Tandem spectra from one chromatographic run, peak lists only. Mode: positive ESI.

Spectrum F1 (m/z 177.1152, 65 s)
Mz 81.9775 Int 4
Mz 97.0622 Int 100
Mz 106.9919 Int 25
Mz 108.0175 Int 16
Mz 114.9896 Int 34
Mz 117.9341 Int 34
Mz 121.9906 Int 7
Mz 123.0104 Int 41
Mz 130.0164 Int 22
Mz 130.9666 Int 30
Mz 132.0050 Int 36
Mz 134.0341 Int 9
Mz 134.9411 Int 30
Mz 136.0694 Int 29
Mz 138.0171 Int 42
Mz 141.0962 Int 40
Mz 145.0317 Int 46
Mz 150.0198 Int 37
Mz 155.0299 Int 26
Mz 156.0624 Int 24
Mz 158.0828 Int 34
Mz 158.9698 Int 34
Mz 159.0501 Int 32
Mz 159.0953 Int 28
Mz 161.0896 Int 31
Mz 166.0657 Int 43
Mz 166.9826 Int 43
Mz 177.1153 Int 33

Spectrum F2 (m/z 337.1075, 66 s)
Mz 155.0175 Int 34
Mz 167.0701 Int 35
Mz 188.0675 Int 12
Mz 191.0322 Int 36
Mz 194.0256 Int 43
Mz 201.0687 Int 13
Mz 205.0845 Int 33
Mz 207.1074 Int 56
Mz 224.9827 Int 25
Mz 232.0919 Int 31
Mz 249.1048 Int 27
Mz 253.0593 Int 35
Mz 259.0494 Int 17
Mz 268.0015 Int 35
Mz 270.0220 Int 28
Mz 277.2182 Int 27
Mz 279.2698 Int 28
Mz 287.0391 Int 33
Mz 291.0587 Int 12
Mz 295.0858 Int 17
Mz 306.0575 Int 42
Mz 320.6522 Int 14
Mz 322.3115 Int 53
Mz 331.1174 Int 28
Mz 332.8181 Int 14
Mz 335.0547 Int 38
Mz 335.2405 Int 36
Mz 337.1042 Int 100

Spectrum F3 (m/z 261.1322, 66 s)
Mz 123.0789 Int 49
Mz 144.0006 Int 100
Mz 144.0795 Int 36
Mz 159.0527 Int 84
Mz 169.0128 Int 51
Mz 179.9474 Int 46
Mz 191.0597 Int 49
Mz 199.9949 Int 58
Mz 211.0498 Int 54
Mz 216.0813 Int 82
Mz 223.0079 Int 67
Mz 236.9867 Int 61
Mz 244.1168 Int 61
Mz 245.0719 Int 70
Mz 250.0858 Int 100

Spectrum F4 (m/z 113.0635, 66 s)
Mz 85.0732 Int 76
Mz 86.0600 Int 76
Mz 103.9507 Int 76
Mz 110.0166 Int 100
Mz 113.0625 Int 80

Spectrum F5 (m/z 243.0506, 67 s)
Mz 93.0459 Int 26
Mz 95.0260 Int 30
Mz 113.0579 Int 28
Mz 117.0885 Int 40
Mz 119.0325 Int 35
Mz 147.9633 Int 41
Mz 152.0829 Int 31
Mz 153.0046 Int 26
Mz 155.0696 Int 31
Mz 157.0162 Int 31
Mz 159.0703 Int 32
Mz 167.1087 Int 31
Mz 173.0966 Int 31
Mz 181.0490 Int 100
Mz 183.0696 Int 30
Mz 183.0992 Int 74
Mz 188.1166 Int 31
Mz 190.9937 Int 42
Mz 199.0279 Int 29
Mz 199.0672 Int 71
Mz 200.9276 Int 31
Mz 207.0587 Int 27
Mz 207.1647 Int 40
Mz 207.2134 Int 42
Mz 211.9992 Int 44
Mz 217.0653 Int 26
Mz 219.0137 Int 35
Mz 222.0994 Int 43
Mz 224.0731 Int 35
Mz 225.0782 Int 37
Mz 225.1429 Int 34
Mz 226.8912 Int 28
Mz 229.0698 Int 35
Mz 231.1620 Int 35
Mz 233.1421 Int 49
Mz 243.0478 Int 50

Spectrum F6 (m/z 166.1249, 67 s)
Mz 84.9594 Int 67
Mz 84.9796 Int 42
Mz 102.9750 Int 29
Mz 111.0460 Int 49
Mz 120.0857 Int 41
Mz 124.0856 Int 26
Mz 125.9883 Int 100
Mz 127.0046 Int 24
Mz 130.9656 Int 66
Mz 135.9720 Int 46
Mz 141.0190 Int 31
Mz 143.9985 Int 35
Mz 145.0390 Int 61
Mz 147.0183 Int 23
Mz 147.9512 Int 47
Mz 148.1109 Int 76
Mz 148.1269 Int 43
Mz 148.9746 Int 42
Mz 149.0622 Int 44
Mz 149.9649 Int 31
Mz 154.9903 Int 29
Mz 164.0561 Int 41

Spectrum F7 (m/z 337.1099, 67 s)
Mz 83.0695 Int 26
Mz 97.9899 Int 50
Mz 135.0429 Int 39
Mz 137.0649 Int 47
Mz 151.1345 Int 47
Mz 156.0401 Int 35
Mz 157.0985 Int 34
Mz 176.0945 Int 41
Mz 179.0648 Int 31
Mz 180.0809 Int 47
Mz 183.0988 Int 41
Mz 205.0960 Int 37
Mz 207.0501 Int 56
Mz 207.0702 Int 43
Mz 209.0365 Int 45
Mz 209.0797 Int 40
Mz 213.0350 Int 53
Mz 215.0294 Int 41
Mz 225.0693 Int 53
Mz 238.0081 Int 53
Mz 251.0340 Int 45
Mz 252.0030 Int 41
Mz 252.1199 Int 44
Mz 257.2588 Int 47
Mz 258.0095 Int 39
Mz 266.8754 Int 39
Mz 267.9722 Int 37
Mz 286.1059 Int 36
Mz 293.1064 Int 30
Mz 293.1881 Int 42
Mz 295.0517 Int 35
Mz 305.2086 Int 27
Mz 318.1447 Int 47
Mz 319.2852 Int 33
Mz 335.0438 Int 53
Mz 337.1068 Int 100

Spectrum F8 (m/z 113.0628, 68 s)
Mz 85.0640 Int 70
Mz 86.0599 Int 94
Mz 98.0037 Int 99
Mz 113.0647 Int 100

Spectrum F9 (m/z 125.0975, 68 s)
Mz 80.0519 Int 50
Mz 81.0719 Int 49
Mz 84.9577 Int 100
Mz 96.0882 Int 45
Mz 97.9919 Int 44
Mz 102.9831 Int 48
Mz 104.0340 Int 59
Mz 106.0021 Int 29
Mz 107.0873 Int 30
Mz 114.0015 Int 40
Mz 125.0958 Int 43

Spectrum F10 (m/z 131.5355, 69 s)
Mz 84.9586 Int 37
Mz 85.0695 Int 30
Mz 86.0960 Int 43
Mz 95.0454 Int 28
Mz 100.0137 Int 100
Mz 101.0113 Int 47
Mz 111.0250 Int 39
Mz 113.0609 Int 60
Mz 113.9612 Int 27
Mz 114.0611 Int 22
Mz 114.1014 Int 16
Mz 115.0366 Int 20

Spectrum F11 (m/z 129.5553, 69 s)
Mz 78.9923 Int 50
Mz 88.9511 Int 49
Mz 100.0356 Int 33
Mz 101.0584 Int 46
Mz 102.0622 Int 100
Mz 109.0429 Int 61
Mz 110.0709 Int 53
Mz 111.0397 Int 50
Mz 112.0055 Int 43
Mz 113.0707 Int 61
Mz 114.9662 Int 25
Mz 118.0433 Int 63
Mz 119.0108 Int 50
Mz 120.8940 Int 35
Mz 127.0539 Int 58

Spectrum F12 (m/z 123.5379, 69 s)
Mz 79.0191 Int 97
Mz 82.0251 Int 79
Mz 84.0118 Int 70
Mz 88.0235 Int 68
Mz 88.0729 Int 22
Mz 91.0240 Int 82
Mz 95.0862 Int 56
Mz 97.0304 Int 96
Mz 97.9919 Int 51
Mz 100.0342 Int 88
Mz 102.0340 Int 100
Mz 105.0065 Int 40
Mz 105.8730 Int 36

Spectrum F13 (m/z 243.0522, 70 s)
Mz 86.0230 Int 76
Mz 107.0846 Int 42
Mz 113.0621 Int 64
Mz 121.0735 Int 88
Mz 123.0833 Int 70
Mz 133.1026 Int 39
Mz 141.0521 Int 63
Mz 143.1136 Int 46
Mz 149.0984 Int 68
Mz 162.0332 Int 58
Mz 166.9775 Int 43
Mz 168.0026 Int 65
Mz 170.0103 Int 58
Mz 170.1089 Int 57
Mz 181.0545 Int 57
Mz 181.0918 Int 62
Mz 183.0998 Int 100
Mz 194.0505 Int 44
Mz 196.9724 Int 42
Mz 203.0518 Int 26
Mz 204.0797 Int 75
Mz 206.9969 Int 55
Mz 207.1388 Int 43
Mz 207.1589 Int 49
Mz 209.0422 Int 76
Mz 217.0331 Int 64
Mz 217.0708 Int 63
Mz 218.9960 Int 43
Mz 222.0726 Int 50
Mz 225.0782 Int 57
Mz 231.0863 Int 52
Mz 240.1528 Int 48

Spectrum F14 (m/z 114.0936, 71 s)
Mz 86.0617 Int 5
Mz 96.0824 Int 5
Mz 97.9879 Int 7
Mz 101.0093 Int 7
Mz 111.0481 Int 8
Mz 112.0254 Int 7
Mz 114.0922 Int 100

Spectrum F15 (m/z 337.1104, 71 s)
Mz 109.0646 Int 32
Mz 155.1018 Int 29
Mz 158.9046 Int 24
Mz 168.0464 Int 24
Mz 183.1003 Int 57
Mz 188.0593 Int 15
Mz 199.0447 Int 39
Mz 205.1216 Int 30
Mz 206.0955 Int 38
Mz 207.0672 Int 22
Mz 208.9502 Int 27
Mz 238.9238 Int 20
Mz 248.9760 Int 31
Mz 260.1236 Int 34
Mz 260.9202 Int 17
Mz 261.0038 Int 40
Mz 267.0086 Int 21
Mz 267.9851 Int 36
Mz 279.0403 Int 25
Mz 283.0273 Int 32
Mz 287.1200 Int 27
Mz 295.1713 Int 27
Mz 297.0309 Int 28
Mz 301.0644 Int 22
Mz 307.1343 Int 36
Mz 308.0662 Int 14
Mz 311.0039 Int 30
Mz 330.1150 Int 44
Mz 335.1238 Int 26
Mz 337.1066 Int 100

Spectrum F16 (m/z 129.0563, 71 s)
Mz 79.0189 Int 32
Mz 79.0737 Int 5
Mz 83.0488 Int 46
Mz 91.0278 Int 49
Mz 100.0754 Int 28
Mz 101.0584 Int 100
Mz 110.0040 Int 32
Mz 111.0475 Int 82
Mz 111.9159 Int 17
Mz 112.0002 Int 35
Mz 113.9505 Int 35
Mz 114.0440 Int 92
Mz 116.0077 Int 52
Mz 118.0070 Int 49
Mz 118.0466 Int 45
Mz 126.0410 Int 53
Mz 127.0180 Int 32
Mz 129.0582 Int 18

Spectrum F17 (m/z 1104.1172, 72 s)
Mz 177.0491 Int 17
Mz 181.0838 Int 16
Mz 182.0895 Int 15
Mz 183.1002 Int 100
Mz 184.1001 Int 17
Mz 307.1657 Int 14
Mz 327.9958 Int 22
Mz 386.0854 Int 11
Mz 523.2482 Int 20
Mz 525.8828 Int 17
Mz 527.2665 Int 13
Mz 645.1317 Int 10
Mz 662.6071 Int 19
Mz 668.4138 Int 14
Mz 684.8760 Int 15
Mz 689.4304 Int 18
Mz 690.8839 Int 13
Mz 748.9267 Int 13
Mz 797.0374 Int 13
Mz 812.9492 Int 20
Mz 846.9873 Int 18
Mz 850.4719 Int 19
Mz 864.3120 Int 12
Mz 874.8698 Int 17
Mz 895.7072 Int 13
Mz 896.0170 Int 18
Mz 943.9794 Int 15
Mz 944.0238 Int 14
Mz 944.9598 Int 24
Mz 949.1649 Int 12
Mz 970.7524 Int 15
Mz 984.9666 Int 13
Mz 1011.9377 Int 10
Mz 1039.9360 Int 18
Mz 1055.9567 Int 13

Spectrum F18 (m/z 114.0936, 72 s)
Mz 81.0145 Int 4
Mz 85.0622 Int 4
Mz 86.0581 Int 5
Mz 86.0932 Int 5
Mz 90.9481 Int 4
Mz 95.0454 Int 4
Mz 96.0531 Int 4
Mz 96.0843 Int 6
Mz 97.0666 Int 5
Mz 114.0923 Int 100

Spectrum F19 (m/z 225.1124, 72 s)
Mz 85.1007 Int 52
Mz 109.1021 Int 56
Mz 113.9038 Int 6
Mz 114.0929 Int 59
Mz 123.0790 Int 58
Mz 126.9552 Int 74
Mz 137.0226 Int 54
Mz 137.1325 Int 70
Mz 139.9976 Int 60
Mz 140.9931 Int 52
Mz 141.0545 Int 9
Mz 141.9563 Int 67
Mz 143.9768 Int 48
Mz 143.9983 Int 41
Mz 157.0835 Int 48
Mz 159.9651 Int 45
Mz 161.9694 Int 100
Mz 163.0050 Int 45
Mz 164.0867 Int 63
Mz 166.0787 Int 50
Mz 178.9983 Int 47
Mz 179.0489 Int 78
Mz 181.0517 Int 42
Mz 182.9553 Int 64
Mz 182.9791 Int 69
Mz 184.0087 Int 61
Mz 184.1066 Int 62
Mz 184.9912 Int 49
Mz 188.0539 Int 63
Mz 191.0625 Int 40
Mz 191.9410 Int 39
Mz 196.0936 Int 34
Mz 207.1295 Int 45

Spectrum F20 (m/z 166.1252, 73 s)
Mz 84.9600 Int 33
Mz 95.0532 Int 20
Mz 97.9888 Int 21
Mz 105.0331 Int 17
Mz 108.0383 Int 20
Mz 116.0378 Int 13
Mz 117.0713 Int 21
Mz 118.0466 Int 30
Mz 119.0846 Int 11
Mz 122.9554 Int 21
Mz 123.0790 Int 13
Mz 125.9866 Int 70
Mz 129.0560 Int 16
Mz 133.0961 Int 25
Mz 134.0434 Int 30
Mz 138.0593 Int 15
Mz 141.9968 Int 21
Mz 143.1184 Int 9
Mz 143.9985 Int 23
Mz 145.0127 Int 27
Mz 146.0354 Int 27
Mz 147.0529 Int 27
Mz 147.1281 Int 20
Mz 148.0215 Int 14
Mz 148.1105 Int 91
Mz 149.1133 Int 22
Mz 150.0136 Int 21
Mz 153.0687 Int 4
Mz 166.1255 Int 100

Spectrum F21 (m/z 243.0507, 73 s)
Mz 115.9842 Int 37
Mz 141.0923 Int 35
Mz 155.0399 Int 23
Mz 156.9987 Int 30
Mz 159.9651 Int 37
Mz 165.0927 Int 44
Mz 167.0933 Int 30
Mz 172.1136 Int 33
Mz 175.0081 Int 22
Mz 177.9773 Int 37
Mz 179.0727 Int 42
Mz 179.1421 Int 35
Mz 180.0436 Int 39
Mz 181.0464 Int 38
Mz 183.0972 Int 96
Mz 183.2273 Int 19
Mz 184.1039 Int 39
Mz 191.0597 Int 36
Mz 193.0040 Int 24
Mz 196.9780 Int 35
Mz 198.0129 Int 27
Mz 199.0711 Int 44
Mz 201.0518 Int 45
Mz 202.9469 Int 27
Mz 203.0320 Int 39
Mz 215.1403 Int 27
Mz 219.0403 Int 23
Mz 224.0434 Int 29
Mz 224.1060 Int 53
Mz 224.1298 Int 55
Mz 224.1626 Int 43
Mz 225.0708 Int 37
Mz 225.1380 Int 46
Mz 226.1795 Int 39
Mz 227.1312 Int 32
Mz 243.0525 Int 100

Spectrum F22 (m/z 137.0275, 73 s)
Mz 95.0862 Int 81
Mz 97.0387 Int 97
Mz 105.0229 Int 78
Mz 109.0647 Int 74
Mz 117.0045 Int 38
Mz 137.0241 Int 100

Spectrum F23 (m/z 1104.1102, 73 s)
Mz 181.0825 Int 35
Mz 183.0992 Int 100
Mz 183.1869 Int 10
Mz 184.1120 Int 24
Mz 186.1076 Int 40
Mz 337.0979 Int 27
Mz 356.0922 Int 9
Mz 419.1555 Int 30
Mz 566.4708 Int 20
Mz 628.5337 Int 22
Mz 669.1964 Int 27
Mz 690.9940 Int 10
Mz 694.8183 Int 25
Mz 704.2825 Int 35
Mz 734.0297 Int 22
Mz 745.2661 Int 3
Mz 756.8123 Int 22
Mz 790.9923 Int 12
Mz 794.9994 Int 35
Mz 802.8522 Int 17
Mz 803.0102 Int 45
Mz 816.1303 Int 38
Mz 824.0695 Int 19
Mz 828.8067 Int 14
Mz 843.4582 Int 14
Mz 851.2094 Int 7
Mz 860.5834 Int 27
Mz 878.6003 Int 24
Mz 911.9458 Int 20
Mz 923.0256 Int 19
Mz 943.9725 Int 44
Mz 945.0005 Int 25
Mz 978.9737 Int 28
Mz 993.9503 Int 18
Mz 1041.9443 Int 11
Mz 1090.8464 Int 18

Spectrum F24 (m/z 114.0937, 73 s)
Mz 80.0555 Int 3
Mz 84.9869 Int 2
Mz 89.0769 Int 3
Mz 96.0826 Int 2
Mz 96.9956 Int 3
Mz 111.0104 Int 3
Mz 111.0817 Int 4
Mz 114.0919 Int 100

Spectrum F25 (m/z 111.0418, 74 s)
Mz 79.0171 Int 45
Mz 81.9145 Int 20
Mz 83.0478 Int 32
Mz 83.0605 Int 15
Mz 87.0023 Int 86
Mz 88.0085 Int 48
Mz 88.0233 Int 100
Mz 90.0053 Int 41
Mz 91.0278 Int 15
Mz 93.0459 Int 41
Mz 94.0932 Int 26
Mz 96.0080 Int 46
Mz 97.0093 Int 43
Mz 97.0302 Int 46
Mz 98.9735 Int 45
Mz 99.0135 Int 55
Mz 100.0104 Int 44
Mz 100.0635 Int 10
Mz 102.0320 Int 47
Mz 106.0144 Int 50
Mz 111.0421 Int 43

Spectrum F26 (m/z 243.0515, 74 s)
Mz 93.0747 Int 44
Mz 95.0831 Int 43
Mz 110.9810 Int 43
Mz 111.0817 Int 48
Mz 114.0887 Int 30
Mz 143.0684 Int 45
Mz 162.0131 Int 36
Mz 167.0084 Int 41
Mz 168.0620 Int 36
Mz 170.9771 Int 30
Mz 173.0051 Int 28
Mz 175.0055 Int 33
Mz 178.9584 Int 21
Mz 179.0063 Int 26
Mz 179.0782 Int 39
Mz 181.0518 Int 18
Mz 183.1034 Int 40
Mz 184.1039 Int 30
Mz 193.1340 Int 34
Mz 195.0444 Int 47
Mz 195.0722 Int 27
Mz 198.0213 Int 40
Mz 199.0617 Int 55
Mz 201.0321 Int 28
Mz 207.0473 Int 37
Mz 207.1361 Int 9
Mz 212.1007 Int 27
Mz 214.9973 Int 27
Mz 220.1315 Int 48
Mz 221.0241 Int 39
Mz 224.0911 Int 33
Mz 227.2362 Int 33
Mz 243.0518 Int 100

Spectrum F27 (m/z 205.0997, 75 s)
Mz 101.9456 Int 14
Mz 102.0602 Int 18
Mz 108.9629 Int 15
Mz 118.0639 Int 21
Mz 125.0608 Int 9
Mz 126.9821 Int 19
Mz 140.0564 Int 10
Mz 140.9860 Int 17
Mz 141.0909 Int 34
Mz 142.9589 Int 9
Mz 144.0914 Int 21
Mz 146.0592 Int 47
Mz 147.0646 Int 23
Mz 154.0898 Int 16
Mz 158.9724 Int 14
Mz 159.1041 Int 18
Mz 160.0583 Int 19
Mz 160.1036 Int 19
Mz 163.0508 Int 15
Mz 164.0459 Int 21
Mz 169.0697 Int 13
Mz 169.0956 Int 20
Mz 170.0597 Int 16
Mz 185.0150 Int 15
Mz 187.0291 Int 14
Mz 188.0731 Int 100
Mz 188.1167 Int 16
Mz 188.1358 Int 4
Mz 189.0712 Int 19
Mz 191.8638 Int 6
Mz 196.0629 Int 17
Mz 203.0802 Int 14
Mz 205.1015 Int 41

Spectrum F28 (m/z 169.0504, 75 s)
Mz 97.0662 Int 23
Mz 116.0292 Int 22
Mz 122.0764 Int 9
Mz 127.0270 Int 20
Mz 128.9521 Int 17
Mz 135.0638 Int 18
Mz 141.0907 Int 20
Mz 145.0199 Int 16
Mz 148.0239 Int 15
Mz 150.1111 Int 17
Mz 151.0758 Int 15
Mz 155.0002 Int 17
Mz 167.0238 Int 20
Mz 169.0485 Int 100

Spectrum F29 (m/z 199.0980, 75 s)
Mz 85.1025 Int 48
Mz 95.0532 Int 44
Mz 113.0600 Int 20
Mz 114.9769 Int 52
Mz 115.9628 Int 40
Mz 120.0094 Int 15
Mz 127.0696 Int 44
Mz 128.9491 Int 51
Mz 133.0475 Int 14
Mz 135.0800 Int 36
Mz 136.9880 Int 51
Mz 137.1022 Int 39
Mz 138.0195 Int 32
Mz 139.0784 Int 39
Mz 141.9423 Int 47
Mz 152.0363 Int 48
Mz 152.0755 Int 28
Mz 153.0564 Int 51
Mz 154.9457 Int 23
Mz 157.0810 Int 51
Mz 158.9639 Int 100
Mz 167.0624 Int 41
Mz 174.9739 Int 33
Mz 176.9791 Int 42
Mz 181.0849 Int 29
Mz 182.0895 Int 46
Mz 183.0549 Int 30
Mz 183.1034 Int 27

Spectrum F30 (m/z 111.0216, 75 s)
Mz 82.9336 Int 60
Mz 87.8788 Int 55
Mz 88.0206 Int 63
Mz 97.0230 Int 99
Mz 98.0057 Int 51
Mz 98.9279 Int 24
Mz 99.1220 Int 59
Mz 100.0107 Int 83
Mz 100.0356 Int 100
Mz 100.8574 Int 53

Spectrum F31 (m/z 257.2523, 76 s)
Mz 95.0881 Int 57
Mz 124.1167 Int 33
Mz 127.0808 Int 40
Mz 131.9914 Int 36
Mz 132.1103 Int 31
Mz 134.9389 Int 34
Mz 137.0276 Int 31
Mz 144.1034 Int 34
Mz 166.0351 Int 22
Mz 167.0419 Int 38
Mz 179.0515 Int 39
Mz 184.0391 Int 36
Mz 187.0264 Int 25
Mz 188.0266 Int 33
Mz 188.0757 Int 48
Mz 189.9774 Int 37
Mz 190.0460 Int 36
Mz 197.1205 Int 23
Mz 198.0773 Int 26
Mz 215.0586 Int 38
Mz 219.2111 Int 19
Mz 221.0744 Int 37
Mz 229.0428 Int 39
Mz 230.0861 Int 28
Mz 231.0531 Int 31
Mz 232.0586 Int 43
Mz 233.0145 Int 29
Mz 234.0790 Int 40
Mz 235.0989 Int 43
Mz 239.0378 Int 34
Mz 239.1393 Int 40
Mz 245.0475 Int 48
Mz 245.8800 Int 14
Mz 248.0975 Int 49
Mz 254.0481 Int 25
Mz 257.2516 Int 100

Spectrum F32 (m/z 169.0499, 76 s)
Mz 81.0736 Int 18
Mz 84.0099 Int 27
Mz 84.9612 Int 23
Mz 113.9654 Int 24
Mz 113.9972 Int 11
Mz 123.0833 Int 24
Mz 124.1122 Int 17
Mz 125.0919 Int 11
Mz 126.9955 Int 20
Mz 127.0740 Int 21
Mz 128.0284 Int 25
Mz 128.8255 Int 17
Mz 129.9778 Int 9
Mz 134.0548 Int 8
Mz 137.0345 Int 30
Mz 141.0851 Int 15
Mz 148.0262 Int 27
Mz 150.0598 Int 24
Mz 151.0342 Int 15
Mz 155.0373 Int 15
Mz 157.0286 Int 28
Mz 157.0610 Int 22
Mz 159.1555 Int 25
Mz 159.1932 Int 5
Mz 163.8038 Int 31
Mz 165.0031 Int 16
Mz 166.9620 Int 13
Mz 169.0465 Int 100

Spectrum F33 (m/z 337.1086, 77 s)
Mz 114.0589 Int 74
Mz 123.0436 Int 85
Mz 139.0830 Int 77
Mz 149.9794 Int 52
Mz 157.0909 Int 45
Mz 169.0153 Int 22
Mz 175.0291 Int 30
Mz 175.0975 Int 56
Mz 177.0332 Int 22
Mz 188.9993 Int 74
Mz 197.0785 Int 38
Mz 199.0587 Int 74
Mz 205.0132 Int 55
Mz 205.0959 Int 75
Mz 212.0715 Int 75
Mz 214.0353 Int 94
Mz 223.0978 Int 100
Mz 225.0781 Int 55
Mz 225.1106 Int 59
Mz 245.0629 Int 67
Mz 246.0109 Int 67
Mz 252.1237 Int 90
Mz 254.1082 Int 29
Mz 286.0620 Int 52
Mz 293.0858 Int 70
Mz 293.1846 Int 43
Mz 294.2453 Int 61
Mz 311.1969 Int 67
Mz 314.0895 Int 55
Mz 319.1428 Int 61
Mz 319.2815 Int 81
Mz 331.2006 Int 75
Mz 332.8942 Int 35
Mz 335.0582 Int 51
Mz 335.1702 Int 80
Mz 335.2112 Int 80

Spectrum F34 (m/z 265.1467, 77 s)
Mz 100.9893 Int 48
Mz 138.0522 Int 67
Mz 145.0222 Int 73
Mz 151.0709 Int 63
Mz 155.0274 Int 89
Mz 156.9986 Int 68
Mz 160.0909 Int 55
Mz 163.0786 Int 49
Mz 173.1490 Int 48
Mz 183.0602 Int 60
Mz 183.1302 Int 17
Mz 184.0228 Int 60
Mz 188.0865 Int 75
Mz 188.1247 Int 17
Mz 191.0238 Int 75
Mz 191.1009 Int 52
Mz 193.0620 Int 48
Mz 199.0643 Int 72
Mz 199.9329 Int 67
Mz 200.0483 Int 100
Mz 202.0547 Int 56
Mz 205.1301 Int 19
Mz 207.0615 Int 53
Mz 210.0621 Int 36
Mz 212.0918 Int 77
Mz 220.9027 Int 55
Mz 223.0554 Int 92
Mz 227.0051 Int 67
Mz 232.0736 Int 56
Mz 234.0119 Int 80
Mz 235.0329 Int 73
Mz 238.9176 Int 65
Mz 242.0749 Int 69
Mz 253.0687 Int 75
Mz 255.0227 Int 91
Mz 265.1433 Int 73

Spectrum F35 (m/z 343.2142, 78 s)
Mz 130.0866 Int 23
Mz 157.0733 Int 9
Mz 158.9872 Int 14
Mz 163.0790 Int 48
Mz 163.1013 Int 24
Mz 183.1006 Int 100
Mz 184.0388 Int 14
Mz 199.0922 Int 29
Mz 207.0555 Int 16
Mz 211.0495 Int 12
Mz 224.1324 Int 21
Mz 225.0152 Int 11
Mz 225.0690 Int 23
Mz 228.0886 Int 16
Mz 229.0755 Int 15
Mz 237.0875 Int 16
Mz 258.0507 Int 17
Mz 273.1045 Int 20
Mz 291.0583 Int 5
Mz 296.2113 Int 22
Mz 301.0502 Int 21
Mz 306.1755 Int 23
Mz 327.8693 Int 9
Mz 335.9656 Int 12
Mz 341.2574 Int 25

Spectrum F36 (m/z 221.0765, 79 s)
Mz 111.0060 Int 46
Mz 129.0197 Int 45
Mz 129.0558 Int 49
Mz 137.9234 Int 45
Mz 139.0523 Int 60
Mz 142.9397 Int 41
Mz 145.0052 Int 65
Mz 147.0374 Int 49
Mz 148.9816 Int 57
Mz 153.0783 Int 54
Mz 155.1264 Int 34
Mz 157.0474 Int 83
Mz 157.0808 Int 37
Mz 158.0626 Int 35
Mz 163.8291 Int 59
Mz 166.0835 Int 49
Mz 170.1736 Int 58
Mz 174.0482 Int 69
Mz 175.0579 Int 49
Mz 176.0414 Int 40
Mz 179.9044 Int 52
Mz 180.0566 Int 35
Mz 185.0509 Int 53
Mz 192.0869 Int 26
Mz 195.1747 Int 26
Mz 199.0670 Int 64
Mz 202.1111 Int 51
Mz 203.0550 Int 100
Mz 203.0864 Int 53
Mz 203.1877 Int 48
Mz 205.0757 Int 19

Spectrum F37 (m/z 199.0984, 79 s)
Mz 95.0452 Int 64
Mz 99.0466 Int 52
Mz 114.1012 Int 52
Mz 114.9745 Int 48
Mz 130.9984 Int 60
Mz 141.0489 Int 90
Mz 150.0841 Int 73
Mz 152.0826 Int 96
Mz 155.0644 Int 60
Mz 155.9752 Int 100
Mz 156.9710 Int 52
Mz 157.0209 Int 81
Mz 157.0434 Int 88
Mz 157.1132 Int 16
Mz 158.9643 Int 87
Mz 163.0784 Int 72
Mz 164.1272 Int 61
Mz 165.0822 Int 73
Mz 170.0620 Int 54
Mz 171.0470 Int 66
Mz 176.0071 Int 69
Mz 176.9960 Int 85
Mz 178.0779 Int 91
Mz 181.0840 Int 66
Mz 184.9146 Int 97
Mz 188.0208 Int 90
Mz 189.0436 Int 75
Mz 193.1226 Int 100

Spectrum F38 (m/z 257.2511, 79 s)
Mz 99.0426 Int 96
Mz 103.0577 Int 95
Mz 103.0819 Int 84
Mz 107.0845 Int 87
Mz 111.1171 Int 79
Mz 120.0441 Int 48
Mz 123.1207 Int 72
Mz 125.0984 Int 51
Mz 127.0425 Int 77
Mz 135.1190 Int 87
Mz 139.1110 Int 75
Mz 143.0610 Int 99
Mz 144.1103 Int 100
Mz 153.0536 Int 65
Mz 170.0101 Int 44
Mz 177.9902 Int 48
Mz 178.9793 Int 77
Mz 187.0233 Int 87
Mz 187.0451 Int 57
Mz 188.0863 Int 79
Mz 192.8738 Int 67
Mz 199.1003 Int 56
Mz 201.0091 Int 65
Mz 203.0685 Int 63
Mz 209.8167 Int 40
Mz 212.1438 Int 76
Mz 214.0001 Int 92
Mz 216.0078 Int 51
Mz 216.0575 Int 55
Mz 221.0977 Int 77
Mz 223.0581 Int 59
Mz 224.9973 Int 76
Mz 225.1217 Int 81
Mz 233.0171 Int 75
Mz 241.1095 Int 67
Mz 252.0247 Int 67

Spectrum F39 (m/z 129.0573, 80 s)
Mz 96.0315 Int 47
Mz 101.0630 Int 19
Mz 110.0070 Int 71
Mz 111.0416 Int 100
Mz 111.0773 Int 46
Mz 112.9287 Int 16
Mz 113.0565 Int 44
Mz 117.0388 Int 56
Mz 118.0032 Int 38
Mz 118.0468 Int 65
Mz 127.0066 Int 11

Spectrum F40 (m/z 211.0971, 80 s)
Mz 98.9832 Int 32
Mz 105.0308 Int 23
Mz 105.0716 Int 38
Mz 125.9865 Int 33
Mz 135.0543 Int 35
Mz 136.0135 Int 31
Mz 143.9959 Int 100
Mz 146.0448 Int 22
Mz 149.0615 Int 24
Mz 149.0982 Int 34
Mz 152.0409 Int 26
Mz 153.0216 Int 7
Mz 153.0495 Int 52
Mz 166.0502 Int 44
Mz 167.0133 Int 25
Mz 167.0621 Int 21
Mz 168.0024 Int 14
Mz 168.0359 Int 31
Mz 169.0203 Int 28
Mz 172.2125 Int 11
Mz 173.0440 Int 8
Mz 178.1151 Int 26
Mz 187.9008 Int 8
Mz 187.9990 Int 39
Mz 190.0731 Int 37
Mz 191.0951 Int 26
Mz 193.0203 Int 27
Mz 193.1032 Int 33
Mz 193.1254 Int 29
Mz 195.0607 Int 22
Mz 195.0968 Int 38
Mz 200.0453 Int 10
Mz 201.0797 Int 39
Mz 202.0403 Int 35
Mz 204.0567 Int 34
Mz 211.0931 Int 89

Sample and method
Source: Homo sapiens
MS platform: maXis
Run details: method: maXis Impact, ESI positive; material: phone surface swab; time: 4 months after first collection (Time2); extract: ethanol-water (1:1)
Dataset: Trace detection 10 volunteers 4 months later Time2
